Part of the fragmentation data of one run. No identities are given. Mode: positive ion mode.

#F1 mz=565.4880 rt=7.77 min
m/z | Height
547.504 | 68
529.495 | 79
284.265 | 84
283.261 | 533
266.255 | 179
265.251 | 1000
248.244 | 41
247.241 | 180
121.100 | 41

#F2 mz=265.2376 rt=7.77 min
m/z | Height
248.240 | 195
247.240 | 1000
166.169 | 181
163.145 | 234
153.132 | 186
149.131 | 274
136.118 | 279
135.114 | 297
123.119 | 186
121.099 | 239

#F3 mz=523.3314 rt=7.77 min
m/z | Height
521.345 | 1000
521.208 | 300
520.344 | 378
485.257 | 645
383.313 | 278
336.256 | 256
313.269 | 256
286.270 | 267
272.257 | 633
135.113 | 278

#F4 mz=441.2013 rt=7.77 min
m/z | Height
439.337 | 1000
439.151 | 250
321.209 | 177
313.272 | 347
277.813 | 185
213.111 | 242
151.095 | 331
142.937 | 177
119.086 | 177
98.057 | 202

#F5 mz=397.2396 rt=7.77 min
m/z | Height
395.273 | 198
317.304 | 139
257.229 | 68
209.087 | 68
205.025 | 66
188.029 | 71
187.023 | 68
159.117 | 94
127.144 | 99
107.069 | 1000

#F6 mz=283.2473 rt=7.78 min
m/z | Height
265.252 | 746
247.241 | 1000
181.157 | 390
167.143 | 325
163.147 | 344
153.126 | 483
149.131 | 584
139.111 | 344
135.115 | 691
125.094 | 297

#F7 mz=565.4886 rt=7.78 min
m/z | Height
547.503 | 93
529.494 | 81
284.265 | 72
283.262 | 562
266.255 | 129
265.252 | 1000
247.240 | 152
185.150 | 70
121.099 | 63
109.100 | 55

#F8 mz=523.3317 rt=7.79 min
m/z | Height
521.542 | 235
521.345 | 1000
521.213 | 294
489.362 | 370
479.389 | 227
441.213 | 261
203.179 | 219
191.143 | 294
121.100 | 210
101.059 | 219

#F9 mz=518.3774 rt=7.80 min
m/z | Height
484.369 | 215
483.367 | 611
329.212 | 171
314.271 | 272
313.272 | 893
246.138 | 218
245.136 | 1000
227.126 | 949
143.016 | 421
95.086 | 130

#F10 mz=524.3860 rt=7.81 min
m/z | Height
522.349 | 758
522.221 | 500
521.347 | 1000
479.389 | 561
246.149 | 394
212.236 | 409
177.109 | 394
164.149 | 379
143.111 | 379
135.121 | 470

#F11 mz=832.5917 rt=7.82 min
m/z | Height
816.606 | 271
815.610 | 1000
523.359 | 254
495.342 | 348
417.317 | 220
233.074 | 263
221.138 | 322
177.108 | 229
177.050 | 220
110.067 | 229

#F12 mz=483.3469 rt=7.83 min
m/z | Height
481.370 | 1000
481.295 | 389
480.361 | 344
435.361 | 356
239.149 | 822
227.122 | 878
189.111 | 411
172.096 | 422
171.105 | 333
133.082 | 433

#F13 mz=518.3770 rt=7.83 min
m/z | Height
485.372 | 96
484.372 | 446
483.367 | 1000
314.275 | 104
313.273 | 315
245.135 | 421
243.121 | 100
228.127 | 94
227.125 | 376
125.095 | 211

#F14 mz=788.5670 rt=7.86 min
m/z | Height
772.588 | 393
771.581 | 1000
533.524 | 252
365.134 | 439
357.333 | 280
337.102 | 327
221.135 | 374
191.148 | 234
177.111 | 271
97.028 | 243

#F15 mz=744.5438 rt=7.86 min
m/z | Height
729.563 | 224
728.558 | 324
727.554 | 1000
608.484 | 139
357.333 | 328
337.102 | 169
313.308 | 214
283.259 | 179
177.107 | 114
117.096 | 119

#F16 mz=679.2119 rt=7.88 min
m/z | Height
367.144 | 61
366.136 | 227
365.134 | 1000
364.034 | 43
339.107 | 53
338.104 | 123
337.103 | 568
283.294 | 43
283.259 | 72
256.168 | 43

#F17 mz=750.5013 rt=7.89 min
m/z | Height
747.602 | 743
747.549 | 667
607.525 | 564
442.330 | 590
395.286 | 539
365.133 | 1000
355.260 | 667
337.106 | 667
328.928 | 667
221.129 | 564

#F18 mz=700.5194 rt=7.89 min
m/z | Height
685.531 | 127
684.533 | 528
683.530 | 1000
357.336 | 139
353.218 | 104
337.102 | 224
313.311 | 226
177.112 | 160
163.076 | 122
133.085 | 208

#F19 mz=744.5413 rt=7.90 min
m/z | Height
728.537 | 524
727.557 | 683
449.332 | 365
448.427 | 333
385.270 | 397
365.132 | 1000
337.099 | 524
241.922 | 381
211.079 | 349
149.051 | 365

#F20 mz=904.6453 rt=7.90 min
m/z | Height
902.656 | 879
892.714 | 697
887.666 | 758
788.509 | 727
529.290 | 667
338.105 | 667
337.107 | 1000
254.028 | 697
243.226 | 1000
173.153 | 667

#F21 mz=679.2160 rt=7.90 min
m/z | Height
381.287 | 51
367.137 | 77
366.135 | 331
365.135 | 1000
339.107 | 93
338.108 | 121
337.103 | 596
309.276 | 85
235.206 | 49
133.085 | 67

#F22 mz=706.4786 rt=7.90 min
m/z | Height
703.561 | 107
702.561 | 77
686.547 | 77
367.139 | 71
366.139 | 288
365.134 | 1000
337.102 | 90
284.255 | 56
227.202 | 62
178.110 | 56

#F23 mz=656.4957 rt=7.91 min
m/z | Height
641.512 | 104
640.504 | 381
639.503 | 1000
415.252 | 200
357.334 | 150
313.308 | 147
265.161 | 122
221.137 | 134
177.111 | 306
133.084 | 171

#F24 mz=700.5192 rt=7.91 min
m/z | Height
684.530 | 339
683.531 | 1000
595.481 | 228
459.275 | 250
344.156 | 211
337.104 | 589
221.139 | 206
177.110 | 367
163.072 | 511
133.084 | 211

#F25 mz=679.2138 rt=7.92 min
m/z | Height
677.455 | 137
449.791 | 42
366.140 | 172
365.133 | 1000
339.111 | 69
338.107 | 137
337.105 | 506
287.846 | 49
227.031 | 43

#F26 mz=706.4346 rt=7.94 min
m/z | Height
561.394 | 146
499.356 | 146
433.206 | 329
389.180 | 150
366.140 | 190
365.133 | 1000
283.261 | 515
239.236 | 137
217.104 | 155
155.070 | 166

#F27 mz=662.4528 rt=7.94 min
m/z | Height
659.537 | 757
658.521 | 939
653.435 | 757
365.232 | 727
365.126 | 1000
353.237 | 788
351.176 | 848
346.226 | 727
309.203 | 727
298.309 | 697

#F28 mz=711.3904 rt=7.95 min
m/z | Height
395.210 | 235
366.138 | 667
365.207 | 304
365.134 | 1000
337.099 | 284
287.182 | 225
283.268 | 225
173.078 | 294
124.113 | 255
105.034 | 294

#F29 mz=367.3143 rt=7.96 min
m/z | Height
365.134 | 1000

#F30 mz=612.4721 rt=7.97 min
m/z | Height
610.401 | 190
609.395 | 391
596.478 | 429
595.475 | 1000
357.336 | 104
327.197 | 111
313.307 | 305
283.178 | 121
177.112 | 197
133.084 | 145

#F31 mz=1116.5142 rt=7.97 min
m/z | Height
945.442 | 243
799.379 | 336
745.345 | 421
545.231 | 441
485.245 | 520
377.194 | 718
255.158 | 270
178.094 | 316
177.088 | 1000
105.033 | 316

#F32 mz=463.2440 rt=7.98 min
m/z | Height
450.374 | 74
446.299 | 65
402.217 | 76
385.321 | 82
384.315 | 178
383.309 | 1000
320.107 | 71
272.881 | 68
241.161 | 201
205.113 | 79

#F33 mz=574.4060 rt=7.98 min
m/z | Height
558.470 | 338
555.394 | 312
554.459 | 513
486.246 | 450
463.904 | 312
366.132 | 350
365.132 | 450
338.105 | 538
337.104 | 1000
105.034 | 325

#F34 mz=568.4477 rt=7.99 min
m/z | Height
552.454 | 598
551.449 | 1000
463.396 | 87
357.335 | 98
327.201 | 295
313.309 | 230
309.187 | 88
269.287 | 80
177.110 | 176
133.085 | 192

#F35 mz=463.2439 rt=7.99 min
m/z | Height
387.126 | 84
384.315 | 311
383.311 | 1000
307.095 | 87
298.216 | 137
297.223 | 77
171.132 | 90
148.976 | 84
133.084 | 97
126.135 | 94

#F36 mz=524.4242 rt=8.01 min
m/z | Height
509.428 | 46
508.428 | 273
507.424 | 1000
357.334 | 49
313.306 | 96
283.175 | 159
177.110 | 118
133.085 | 185

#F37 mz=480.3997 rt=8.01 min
m/z | Height
465.402 | 49
464.401 | 252
463.397 | 1000
313.307 | 72
239.147 | 253
177.110 | 96
133.085 | 84

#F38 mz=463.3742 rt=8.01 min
m/z | Height
385.316 | 116
384.310 | 196
383.311 | 457
357.327 | 112
313.306 | 141
297.218 | 141
241.159 | 228
239.144 | 1000
177.109 | 446
133.085 | 486

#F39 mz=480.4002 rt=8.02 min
m/z | Height
465.404 | 55
464.401 | 244
463.397 | 1000
313.307 | 47
239.147 | 223
177.111 | 46
133.085 | 147

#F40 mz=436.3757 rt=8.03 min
m/z | Height
421.378 | 55
420.375 | 329
419.372 | 1000
195.121 | 363
177.110 | 57
133.085 | 180

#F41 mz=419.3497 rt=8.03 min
m/z | Height
337.096 | 167
195.123 | 1000
177.110 | 152
172.113 | 141
151.094 | 160
149.025 | 118
134.088 | 95
133.084 | 350
127.146 | 91
116.051 | 259

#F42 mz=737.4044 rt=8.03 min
m/z | Height
734.496 | 546
416.322 | 394
397.330 | 1000
396.250 | 349
365.136 | 667
337.104 | 727
234.180 | 334
185.113 | 364
185.092 | 364
170.104 | 394

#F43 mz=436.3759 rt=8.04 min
m/z | Height
421.378 | 56
420.375 | 250
419.372 | 1000
313.308 | 43
195.121 | 329
177.110 | 76
133.084 | 126

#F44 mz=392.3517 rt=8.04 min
m/z | Height
377.344 | 81
376.349 | 211
375.344 | 680
313.310 | 45
225.254 | 46
152.097 | 109
151.095 | 1000
133.085 | 167

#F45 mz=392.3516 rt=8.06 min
m/z | Height
377.348 | 53
376.349 | 231
375.346 | 625
225.257 | 48
152.098 | 72
151.095 | 1000
133.085 | 255

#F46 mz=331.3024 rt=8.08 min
m/z | Height
239.249 | 76
227.019 | 79
191.181 | 89
151.065 | 79
150.061 | 83
149.059 | 1000
127.148 | 76
121.104 | 79
107.069 | 112
105.031 | 544

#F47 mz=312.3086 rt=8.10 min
m/z | Height
310.308 | 215
310.210 | 139
306.882 | 158
293.214 | 152
248.958 | 139
241.814 | 133
151.114 | 120
149.058 | 1000
127.148 | 127
105.031 | 171

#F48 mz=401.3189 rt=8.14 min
m/z | Height
383.329 | 1000
317.841 | 550
291.261 | 925
243.089 | 575
175.014 | 550
171.080 | 625
157.108 | 725
155.181 | 625
144.093 | 625
121.104 | 550

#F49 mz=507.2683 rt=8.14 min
m/z | Height
505.347 | 177
428.343 | 384
427.336 | 1000
407.497 | 85
405.357 | 177
389.233 | 85
319.250 | 85
217.080 | 92
215.180 | 85
115.036 | 85

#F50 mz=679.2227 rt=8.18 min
m/z | Height
677.471 | 49
444.331 | 47
366.135 | 399
365.134 | 1000
353.287 | 47
338.106 | 144
337.104 | 475
283.264 | 91
283.163 | 44
269.724 | 47

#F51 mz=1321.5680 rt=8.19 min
m/z | Height
1318.683 | 729
1317.766 | 271
1317.679 | 1000
1316.688 | 262
799.410 | 430
599.285 | 318
545.656 | 243
377.190 | 280
177.090 | 542
119.082 | 243

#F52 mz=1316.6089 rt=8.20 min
m/z | Height
1312.988 | 360
574.296 | 337
508.372 | 292
378.196 | 416
377.192 | 1000
365.236 | 326
337.099 | 371
311.153 | 584
201.109 | 337
177.088 | 730

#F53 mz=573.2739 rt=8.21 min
m/z | Height
556.447 | 519
537.485 | 615
489.170 | 481
453.350 | 654
405.297 | 635
337.106 | 1000
265.249 | 519
239.081 | 481
217.170 | 519
142.936 | 750

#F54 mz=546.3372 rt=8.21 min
m/z | Height
467.412 | 109
466.407 | 451
450.382 | 277
449.382 | 1000
338.099 | 62
337.104 | 87
263.159 | 68
239.145 | 111
221.138 | 92
191.140 | 65

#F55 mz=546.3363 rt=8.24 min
m/z | Height
467.409 | 387
466.410 | 884
450.382 | 465
449.381 | 1000
337.106 | 99
283.244 | 99
251.124 | 102
239.149 | 123
207.183 | 92
133.083 | 130

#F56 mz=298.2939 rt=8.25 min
m/z | Height
283.267 | 171
257.241 | 1000
256.222 | 186
241.233 | 217
241.153 | 411
229.155 | 217
215.177 | 186
127.110 | 178
121.100 | 194
117.086 | 171

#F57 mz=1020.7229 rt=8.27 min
m/z | Height
1017.819 | 600
1003.763 | 1000
927.585 | 628
365.309 | 600
360.246 | 600
337.103 | 628
178.078 | 628
117.090 | 628
117.069 | 571
115.113 | 657

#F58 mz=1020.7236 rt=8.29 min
m/z | Height
850.374 | 418
499.371 | 436
498.838 | 436
465.352 | 454
449.256 | 418
319.200 | 491
291.192 | 418
231.190 | 473
173.150 | 1000
117.090 | 600

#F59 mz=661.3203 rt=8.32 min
m/z | Height
625.447 | 386
543.414 | 602
542.429 | 313
541.398 | 1000
493.338 | 434
387.244 | 410
341.268 | 374
313.271 | 337
195.068 | 325
132.112 | 337

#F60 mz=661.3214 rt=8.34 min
m/z | Height
581.401 | 224
557.403 | 360
542.405 | 534
541.407 | 1000
387.233 | 267
287.145 | 217
283.112 | 230
243.120 | 484
195.055 | 230
142.936 | 522

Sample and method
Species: Homo sapiens
Instrument: maXis
Run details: material: skin swab
Dataset: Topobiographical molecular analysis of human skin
